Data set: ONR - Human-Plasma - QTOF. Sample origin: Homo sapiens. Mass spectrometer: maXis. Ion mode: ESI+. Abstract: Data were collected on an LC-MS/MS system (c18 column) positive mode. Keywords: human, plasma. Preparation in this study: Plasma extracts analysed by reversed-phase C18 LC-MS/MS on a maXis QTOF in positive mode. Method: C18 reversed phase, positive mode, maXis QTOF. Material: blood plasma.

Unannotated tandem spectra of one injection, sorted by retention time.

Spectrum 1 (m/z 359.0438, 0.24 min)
359.044[73%]
315.055[9%]
301.039[40%]
287.058[7%]
271.061[6%]
270.053[11%]
269.049[100%]
257.048[20%]
255.034[33%]
243.033[8%]
226.007[6%]
204.025[27%]
199.991[34%]
178.008[6%]
175.047[7%]
160.035[9%]
146.019[10%]
132.003[27%]

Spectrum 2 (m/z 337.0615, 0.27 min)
337.062[100%]
279.057[75%]
261.046[17%]
247.068[8%]
235.066[8%]
233.051[23%]
221.087[9%]
221.052[11%]
217.057[13%]
204.024[81%]
203.077[38%]
189.061[8%]
178.009[31%]
175.045[22%]
160.035[10%]
146.019[44%]
138.053[13%]
132.003[60%]

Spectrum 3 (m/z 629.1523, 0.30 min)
338.065[12%]
337.062[100%]
315.080[11%]

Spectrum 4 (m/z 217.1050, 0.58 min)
217.105[100%]
173.039[15%]
171.033[4%]
95.060[8%]

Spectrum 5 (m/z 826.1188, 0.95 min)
624.037[3%]
623.036[11%]
622.028[100%]
249.061[4%]
205.098[14%]
189.072[4%]
188.072[30%]

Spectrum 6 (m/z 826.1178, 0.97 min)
623.032[15%]
622.029[100%]
249.059[4%]
205.098[14%]
189.076[5%]
188.071[38%]

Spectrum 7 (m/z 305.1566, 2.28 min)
305.158[100%]
217.040[6%]
181.019[8%]
165.995[6%]
163.007[14%]
147.981[6%]

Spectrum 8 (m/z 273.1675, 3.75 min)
273.167[100%]
271.150[13%]
100.993[5%]

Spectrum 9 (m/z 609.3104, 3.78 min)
609.310[100%]

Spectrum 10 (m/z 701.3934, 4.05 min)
701.393[100%]
699.338[1%]
644.013[5%]

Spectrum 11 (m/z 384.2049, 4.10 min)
384.204[100%]
313.213[12%]
239.029[6%]
220.134[6%]
100.991[7%]

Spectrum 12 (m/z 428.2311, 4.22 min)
428.232[100%]
425.726[7%]
425.279[4%]
425.223[6%]
233.071[6%]
133.087[5%]
89.060[7%]

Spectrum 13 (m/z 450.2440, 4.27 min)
450.244[100%]
447.736[7%]
447.237[13%]
425.217[2%]
359.251[2%]
304.196[2%]
284.139[2%]
240.112[3%]
177.111[3%]
161.064[2%]
133.087[4%]

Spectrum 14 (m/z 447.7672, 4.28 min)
304.205[89%]
277.093[74%]
89.065[100%]

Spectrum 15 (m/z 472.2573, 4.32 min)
472.257[100%]
469.751[4%]
469.259[5%]
435.216[2%]
240.116[2%]
177.113[3%]
144.076[2%]
133.087[5%]
95.086[1%]

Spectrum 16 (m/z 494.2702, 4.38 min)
494.268[100%]
492.295[18%]
492.165[11%]
491.754[7%]
491.163[25%]
464.258[5%]
349.030[5%]
333.063[5%]
332.221[11%]

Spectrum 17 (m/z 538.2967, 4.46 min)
538.296[100%]
535.788[4%]
535.286[3%]
363.247[2%]
188.103[1%]
177.115[2%]
133.086[3%]
122.065[1%]

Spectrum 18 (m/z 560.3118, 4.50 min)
560.311[100%]
557.798[3%]
557.304[3%]
387.220[7%]
347.222[3%]
199.022[2%]
197.076[2%]
144.077[2%]
133.087[2%]

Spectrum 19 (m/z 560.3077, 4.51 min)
560.308[100%]
387.214[12%]
269.189[5%]
199.022[7%]
144.076[6%]
133.087[8%]

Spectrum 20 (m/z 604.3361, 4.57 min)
604.336[100%]
602.326[3%]
177.112[2%]
144.085[2%]
133.086[3%]

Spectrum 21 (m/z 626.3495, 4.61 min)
626.347[27%]
624.033[29%]
623.032[100%]
622.028[4%]
559.018[5%]
541.006[10%]

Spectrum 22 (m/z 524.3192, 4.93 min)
524.321[100%]
522.305[5%]
493.306[3%]
492.293[5%]
361.256[4%]
360.253[22%]
328.234[5%]
80.949[4%]

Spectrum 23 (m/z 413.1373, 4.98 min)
271.207[6%]
253.196[13%]
214.168[5%]
213.165[12%]
198.135[3%]
197.132[7%]
183.114[3%]
146.102[4%]
145.103[4%]
144.934[6%]
142.939[100%]

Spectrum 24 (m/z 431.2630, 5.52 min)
431.262[100%]
339.272[10%]
321.246[4%]
215.179[5%]
109.102[6%]

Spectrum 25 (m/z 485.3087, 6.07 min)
485.310[100%]
483.289[8%]
317.131[4%]

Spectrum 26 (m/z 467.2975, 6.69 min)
467.299[100%]
465.281[13%]
369.194[4%]
351.179[4%]
323.188[4%]
177.003[4%]
123.114[4%]

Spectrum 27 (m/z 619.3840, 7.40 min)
558.019[32%]
541.007[9%]
540.005[100%]
477.991[35%]
475.995[23%]
457.980[7%]
455.988[19%]
439.324[10%]
415.973[14%]
413.978[17%]
395.964[7%]
393.972[21%]
351.962[8%]
333.948[6%]
331.954[11%]
289.943[8%]
269.937[6%]
125.992[5%]

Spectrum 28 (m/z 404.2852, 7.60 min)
404.285[6%]
345.237[20%]
283.264[11%]
142.038[5%]
141.042[5%]
140.038[100%]

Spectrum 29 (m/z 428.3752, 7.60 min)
428.380[12%]
385.224[4%]
375.240[8%]
357.232[6%]
341.227[4%]
339.221[7%]
325.335[4%]
324.330[4%]
321.206[4%]
312.296[4%]
311.290[7%]
310.281[17%]
309.281[100%]
162.019[8%]
107.086[4%]
97.104[7%]
83.085[4%]
80.947[4%]

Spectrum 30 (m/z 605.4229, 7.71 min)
605.424[100%]
345.237[5%]

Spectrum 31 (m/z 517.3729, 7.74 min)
517.371[100%]
343.224[12%]
97.066[2%]
83.084[2%]

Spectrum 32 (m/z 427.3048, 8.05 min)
427.300[7%]
425.288[32%]
425.214[24%]
365.197[10%]
339.220[4%]
321.211[5%]
312.297[13%]
311.295[100%]
281.135[5%]
109.102[4%]

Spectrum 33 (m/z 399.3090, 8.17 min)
399.309[100%]
396.455[3%]
344.223[3%]
343.224[29%]
312.297[6%]
311.295[11%]
283.263[3%]
81.072[3%]
80.948[5%]

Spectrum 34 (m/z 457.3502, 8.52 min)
457.351[100%]
419.350[2%]
345.241[5%]
343.223[19%]

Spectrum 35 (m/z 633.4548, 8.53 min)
633.459[100%]
355.219[6%]
346.243[4%]
345.237[16%]
344.228[4%]
343.223[15%]

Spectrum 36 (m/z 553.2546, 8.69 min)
553.257[76%]
551.632[48%]
550.629[100%]
298.347[5%]

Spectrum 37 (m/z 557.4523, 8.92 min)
302.214[14%]
301.213[100%]
209.081[4%]
197.079[3%]
181.085[4%]
179.069[5%]
123.042[8%]

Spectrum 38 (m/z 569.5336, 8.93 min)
569.535[100%]
567.619[8%]
567.339[7%]
566.618[10%]
331.304[7%]
313.291[6%]
311.293[9%]
291.162[6%]
237.113[6%]
215.130[6%]
209.075[5%]
197.079[7%]
147.118[5%]
138.907[6%]
123.120[6%]
123.042[16%]
117.038[11%]
77.007[9%]

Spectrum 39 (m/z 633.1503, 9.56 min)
633.151[100%]
373.100[3%]
372.100[2%]
361.029[2%]
358.065[4%]
357.068[6%]
356.073[4%]
355.074[5%]
301.061[3%]
299.060[3%]
287.006[3%]
285.012[2%]
267.000[2%]
225.056[2%]
224.068[3%]
223.063[5%]
195.100[2%]
137.058[2%]

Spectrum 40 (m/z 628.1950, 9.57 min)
429.089[17%]
371.099[16%]
359.029[25%]
357.072[20%]
356.069[30%]
355.071[100%]
343.105[9%]
341.020[12%]
331.107[21%]
300.062[9%]
299.063[38%]
286.012[17%]
285.010[40%]
281.052[18%]
266.999[12%]
225.043[16%]
224.063[9%]
223.064[47%]

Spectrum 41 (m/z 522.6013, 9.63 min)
522.596[100%]
295.160[5%]
267.124[6%]
191.073[5%]
184.887[6%]
80.949[5%]

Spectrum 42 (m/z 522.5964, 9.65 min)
522.598[100%]
519.338[6%]

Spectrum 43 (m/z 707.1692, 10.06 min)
707.169[100%]
431.092[2%]
430.094[2%]
373.101[2%]
372.103[2%]
362.031[2%]
361.029[2%]
359.027[2%]
357.072[7%]
356.069[7%]
355.071[6%]
301.061[4%]
299.063[5%]
287.002[2%]
281.054[2%]
225.058[4%]
224.063[5%]
223.068[3%]

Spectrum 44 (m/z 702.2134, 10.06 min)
429.086[26%]
371.102[25%]
361.026[9%]
360.029[10%]
359.030[46%]
358.071[9%]
357.070[18%]
356.073[33%]
355.071[100%]
341.019[17%]
299.061[33%]
297.082[12%]
285.012[29%]
282.050[9%]
281.050[16%]
223.064[37%]
167.055[12%]
149.046[11%]

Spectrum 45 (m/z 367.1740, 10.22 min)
367.169[49%]
285.020[51%]
184.890[100%]
181.083[54%]
123.042[65%]
80.949[93%]

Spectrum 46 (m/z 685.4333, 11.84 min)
685.435[100%]
683.598[3%]
683.515[2%]
683.428[2%]
683.369[1%]
683.323[2%]
325.161[2%]
323.150[2%]
311.148[2%]
251.126[2%]
219.099[1%]
211.093[3%]
209.078[3%]
197.081[2%]
193.084[3%]
153.055[1%]
137.059[3%]
123.042[4%]

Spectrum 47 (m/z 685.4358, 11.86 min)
685.436[100%]
123.042[1%]

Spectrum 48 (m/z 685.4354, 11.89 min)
685.435[100%]

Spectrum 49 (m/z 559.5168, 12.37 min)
559.517[100%]
557.488[3%]
557.418[3%]
295.152[3%]
255.123[4%]
239.122[3%]
239.089[3%]
237.109[4%]
211.092[3%]
197.080[3%]
193.083[4%]
183.065[3%]
181.087[5%]
179.069[2%]
138.065[3%]
137.058[4%]
123.042[7%]
107.970[3%]

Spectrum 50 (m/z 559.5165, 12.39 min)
559.516[100%]
557.381[4%]
311.146[3%]
273.104[3%]
267.117[5%]
255.122[3%]
253.104[3%]
239.125[3%]
237.109[4%]
223.100[3%]
205.046[2%]
203.108[2%]
197.074[6%]
195.099[6%]
183.062[3%]
181.084[3%]
137.058[4%]
123.041[8%]

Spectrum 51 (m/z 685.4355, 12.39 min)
685.435[100%]
683.435[8%]
683.342[8%]
353.158[5%]
329.151[6%]
311.152[5%]
295.115[5%]
293.136[9%]
267.120[5%]
255.118[6%]
253.106[7%]
211.093[5%]
209.078[14%]
197.078[6%]
195.100[8%]
181.084[7%]
177.086[5%]
123.042[17%]

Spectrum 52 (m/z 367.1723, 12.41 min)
365.195[70%]
365.142[54%]
309.165[29%]
309.133[35%]
307.154[50%]
255.118[39%]
251.124[42%]
237.111[100%]
223.093[63%]
221.115[43%]
209.076[55%]
197.078[65%]
193.086[56%]
183.062[44%]
181.083[74%]
163.076[28%]
123.041[59%]
121.066[47%]

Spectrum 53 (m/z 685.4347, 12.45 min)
685.436[100%]
683.436[10%]
683.309[6%]
381.182[8%]
329.149[5%]
311.152[5%]
309.166[5%]
267.120[5%]
253.105[13%]
251.131[6%]
251.096[5%]
237.111[11%]
209.079[11%]
205.043[4%]
197.081[10%]
181.084[11%]
179.067[5%]
123.043[7%]

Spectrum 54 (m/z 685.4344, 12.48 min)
685.432[100%]
683.631[14%]
683.306[8%]
385.184[6%]
381.189[8%]
371.162[6%]
329.153[6%]
325.164[7%]
311.147[6%]
309.167[6%]
255.120[6%]
237.114[6%]
209.081[8%]
197.076[6%]
193.082[5%]
181.084[14%]
179.069[8%]
123.042[6%]

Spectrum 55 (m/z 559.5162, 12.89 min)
559.518[100%]
557.493[7%]
557.442[7%]
557.403[5%]
557.303[5%]
265.103[5%]
253.139[5%]
253.104[6%]
237.109[5%]
211.096[6%]
197.078[9%]
184.980[5%]
181.083[10%]
179.066[7%]
158.964[6%]
137.057[8%]
123.042[13%]
107.966[5%]

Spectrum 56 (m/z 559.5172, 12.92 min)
559.518[100%]
557.496[5%]
557.260[5%]
295.153[6%]
255.121[5%]
237.111[9%]
235.133[7%]
223.095[5%]
209.081[7%]
197.074[7%]
191.070[5%]
181.084[10%]
179.067[5%]
177.089[7%]
163.071[6%]
158.964[7%]
137.058[6%]
123.039[13%]

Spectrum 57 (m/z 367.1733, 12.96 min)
367.176[83%]
365.193[94%]
365.154[62%]
307.152[57%]
295.152[56%]
249.163[42%]
237.110[89%]
223.093[42%]
209.080[100%]
193.084[62%]
183.065[47%]
179.104[44%]
179.068[48%]
164.080[57%]
163.072[67%]
162.998[55%]
123.041[93%]
121.065[45%]

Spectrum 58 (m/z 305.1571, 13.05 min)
305.159[100%]
303.143[17%]
249.110[5%]
212.238[6%]
167.996[7%]
80.951[8%]

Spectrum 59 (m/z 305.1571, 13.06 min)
305.157[100%]
303.142[14%]
249.108[6%]
212.240[11%]
167.994[7%]
107.964[5%]
91.056[8%]
80.948[5%]
